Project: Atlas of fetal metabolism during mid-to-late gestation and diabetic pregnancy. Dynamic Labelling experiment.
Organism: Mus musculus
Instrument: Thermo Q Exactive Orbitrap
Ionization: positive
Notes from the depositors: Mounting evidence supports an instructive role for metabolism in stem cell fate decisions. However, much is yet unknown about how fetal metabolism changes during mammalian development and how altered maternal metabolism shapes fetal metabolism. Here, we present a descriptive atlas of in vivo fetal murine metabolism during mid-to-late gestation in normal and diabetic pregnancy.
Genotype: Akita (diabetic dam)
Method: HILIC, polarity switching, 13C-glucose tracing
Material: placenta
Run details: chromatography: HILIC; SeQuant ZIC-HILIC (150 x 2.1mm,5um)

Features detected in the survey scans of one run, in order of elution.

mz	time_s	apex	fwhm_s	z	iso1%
356.8546	1355	5.5e3	37	-	-
396.8471	1355	5.0e3	20	-	-
412.8655	1355	4.8e3	16	-	-
616.7815	1355	4.3e3	16	-	-
656.7745	1355	3.8e3	23	-	-
142.0052	1358	1.6e4	43	-	-
72.0449	1358	8.6e3	305	-	-
478.8351	1358	5.5e3	26	-	-
140.0700	1358	5.4e3	33	-	-
492.8238	1358	5.0e3	13	-	-
118.9895	1358	4.5e3	13	-	-
210.0789	1358	4.3e3	39	-	-
188.1752	1362	1.3e4	102	-	-
584.7975	1362	1.3e4	20	-	-
139.0750	1362	1.2e4	494	-	-
531.8139	1362	1.1e4	20	-	-
100.9791	1362	8.9e3	43	-	-
418.8697	1362	7.7e3	23	-	-
90.0916	1365	4.6e4	1077	-	-
89.0712	1365	1.1e4	328	-	-
143.9844	1365	1.0e4	37	-	-
484.8408	1365	8.9e3	27	-	-
498.8288	1365	8.1e3	17	-	-
126.0660	1365	6.5e3	86	-	-
126.0546	1365	4.8e3	33	-	-
180.9634	1368	8.7e4	57	-	-
541.8178	1368	4.8e4	17	-	-
102.0551	1368	4.7e4	246	-	-
216.0658	1368	3.4e4	84	-	-
499.8266	1368	3.3e4	20	-	-
826.7359	1368	2.0e4	30	-	-
550.8355	1368	1.5e4	17	-	-
729.7895	1368	1.4e4	13	-	-
760.7902	1368	1.4e4	17	-	-
906.7729	1368	1.3e4	17	-	-
625.7996	1368	1.2e4	13	-	-
813.7732	1368	1.2e4	13	-	-
822.7901	1368	1.2e4	17	-	-
127.0751	1368	1.1e4	427	-	-
625.7848	1368	1.1e4	13	-	-
352.8985	1368	1.0e4	40	-	-
462.1445	1368	8.8e3	421	-	-
623.8266	1368	8.2e3	13	-	-
312.9063	1368	8.1e3	23	-	-
539.8449	1368	8.0e3	13	-	-
954.6804	1368	7.7e3	20	-	-
950.7358	1368	7.1e3	13	-	-
866.7546	1368	6.9e3	13	-	-
690.7612	1368	6.9e3	20	-	-
139.9870	1368	5.8e3	20	-	-
129.1384	1368	3.6e3	63	-	-
128.9572	1372	8.5e4	34	-	-
658.7723	1372	7.7e4	20	-	-
530.8269	1372	7.0e4	20	-	-
166.9745	1372	6.5e4	34	-	-
614.8088	1372	6.2e4	20	-	-
252.9274	1372	6.1e4	17	-	-
592.8002	1372	6.1e4	24	-	-
508.8448	1372	5.8e4	17	-	-
636.7907	1372	5.1e4	20	-	-
592.8267	1372	4.8e4	17	-	-
466.8401	1372	3.9e4	20	-	-
435.8537	1372	3.8e4	20	-	-
698.7904	1372	3.8e4	20	-	-
676.8090	1372	3.8e4	17	-	-
720.7725	1372	3.6e4	17	-	-
570.8449	1372	3.0e4	24	-	-
698.7628	1372	3.0e4	27	-	-
358.8912	1372	2.8e4	24	-	-
519.8374	1372	2.8e4	20	-	-
804.7553	1372	2.7e4	17	-	-
782.7726	1372	2.6e4	17	-	-
764.7361	1372	2.5e4	20	-	-
656.7997	1372	2.4e4	10	-	-
605.7899	1372	2.3e4	13	-	-
561.8268	1372	2.3e4	20	-	-
709.7812	1372	2.2e4	10	-	-
413.8587	1372	2.2e4	17	-	-
594.7998	1372	2.1e4	13	-	-
654.8271	1372	2.1e4	24	-	-
127.9695	1372	2.0e4	24	-	-
128.9611	1372	1.9e4	27	-	-
742.7544	1372	1.9e4	20	-	-
667.7915	1372	1.9e4	13	-	-
464.8812	1372	1.9e4	27	-	-
687.7998	1372	1.7e4	13	-	-
740.7811	1372	1.6e4	17	-	-
420.8654	1372	1.5e4	30	-	-
844.7724	1372	1.5e4	13	-	-
112.0759	1372	1.3e4	177	-	-
634.8178	1372	1.3e4	13	-	-
645.8091	1372	1.3e4	13	-	-
751.7726	1372	1.2e4	13	-	-
738.8085	1372	1.2e4	24	-	-
793.7642	1372	1.2e4	13	-	-
484.8932	1372	1.2e4	27	-	-
581.8362	1372	1.1e4	13	-	-
477.8445	1372	1.1e4	20	-	-
771.7816	1372	1.1e4	13	-	-
824.7627	1372	9.9e3	13	-	-
497.8537	1372	9.8e3	17	-	-
632.8447	1372	9.4e3	17	-	-
855.7627	1372	9.1e3	13	-	-
115.0502	1372	9.1e3	217	-	-
711.7522	1372	8.3e3	13	-	-
716.8268	1372	7.9e3	13	-	-
145.9796	1372	7.9e3	20	-	-
802.7811	1372	7.8e3	13	-	-
88.0396	1372	7.0e3	196	-	-
870.6996	1372	6.9e3	20	-	-
184.9194	1372	6.7e3	88	-	-
932.6984	1372	6.7e3	13	-	-
360.8766	1372	6.1e3	23	-	-
990.7536	1372	5.1e3	13	-	-
124.1119	1372	4.3e3	539	-	-
85.0651	1372	4.1e3	69	-	-
402.8809	1375	8.5e4	20	-	-
296.9170	1375	4.6e4	20	-	-
314.9015	1375	4.1e4	23	-	-
486.8623	1375	3.1e4	20	-	-
286.9272	1375	2.9e4	57	-	-
162.9530	1375	1.9e4	44	-	-
354.8939	1375	1.8e4	24	-	-
256.0579	1375	1.7e4	34	-	-
113.0709	1375	1.7e4	318	-	-
144.9926	1375	1.6e4	99	-	-
87.0556	1375	1.3e4	216	-	-
97.0398	1375	9.6e3	375	-	-
202.9453	1375	8.8e3	50	-	-
146.9250	1375	7.9e3	20	-	-
292.8750	1379	3.7e4	13	-	-
375.1875	1379	3.3e4	17	-	-
428.2026	1379	2.8e4	13	-	-
212.1051	1379	2.3e4	24	-	-
406.2206	1379	2.3e4	13	-	-
332.8675	1379	2.1e4	13	-	-
226.9037	1379	2.1e4	20	-	-
362.0217	1379	1.9e4	48	-	-
128.9458	1379	1.7e4	44	-	-
398.8392	1379	1.6e4	20	-	-
206.9426	1379	1.6e4	57	-	-
127.1116	1379	1.6e4	155	-	-
80.9482	1379	1.4e4	17	-	-
316.9038	1379	1.3e4	47	-	-
335.1560	1379	1.3e4	24	-	-
306.9010	1379	9.9e3	50	-	-
262.9117	1379	8.9e3	53	-	-
128.9629	1379	7.6e3	51	-	-
157.0853	1379	7.1e3	259	-	-
99.0442	1379	6.3e3	181	-	-
126.0550	1379	6.0e3	41	-	-
234.1843	1382	8.6e4	13	-	-
383.2160	1382	8.0e4	17	1	18
279.1579	1382	7.9e4	13	-	-
194.1145	1382	7.6e4	17	-	-
220.1324	1382	7.5e4	13	-	-
353.2055	1382	7.1e4	17	1	17
163.0749	1382	7.1e4	13	-	-
161.0956	1382	6.9e4	13	-	-
296.9250	1382	6.3e4	13	-	-
319.2829	1382	6.1e4	13	-	-
400.2425	1382	5.8e4	17	1	18
100.0759	1382	5.6e4	78	-	-
107.0703	1382	5.6e4	13	-	-
199.1687	1382	4.9e4	17	-	-
318.2988	1382	4.9e4	10	-	-
301.1398	1382	4.8e4	10	-	-
218.9481	1382	4.7e4	20	-	-
193.1331	1382	4.3e4	20	-	-
151.0961	1382	4.2e4	13	-	-
252.0243	1382	4.1e4	37	-	-
415.2096	1382	3.6e4	13	-	-
286.2730	1382	3.5e4	13	-	-
296.0503	1382	3.4e4	41	-	-
219.0983	1382	3.2e4	17	-	-
294.2051	1382	3.1e4	13	-	-
111.1169	1382	3.1e4	17	-	-
283.1641	1382	3.0e4	20	-	-
315.2516	1382	2.7e4	10	-	-
329.0039	1382	2.7e4	13	-	-
212.1637	1382	2.6e4	10	-	-
227.1998	1382	2.6e4	20	-	-
125.0961	1382	2.6e4	20	-	-
177.0542	1382	2.5e4	13	-	-
327.0067	1382	2.5e4	13	-	-
198.0003	1382	2.5e4	17	-	-
335.1951	1382	2.3e4	20	-	-
123.1168	1382	2.2e4	76	-	-
249.1842	1382	2.2e4	10	-	-
258.2420	1382	2.1e4	13	-	-
166.0858	1382	2.1e4	13	-	-
200.1639	1382	2.0e4	13	-	-
177.1268	1382	1.9e4	13	-	-
139.1114	1382	1.9e4	301	-	-
197.0163	1382	1.8e4	17	-	-
219.9822	1382	1.7e4	20	-	-
317.9958	1382	1.7e4	41	-	-
250.9991	1382	1.7e4	20	-	-
240.9297	1382	1.6e4	27	-	-
121.1011	1382	1.6e4	20	-	-
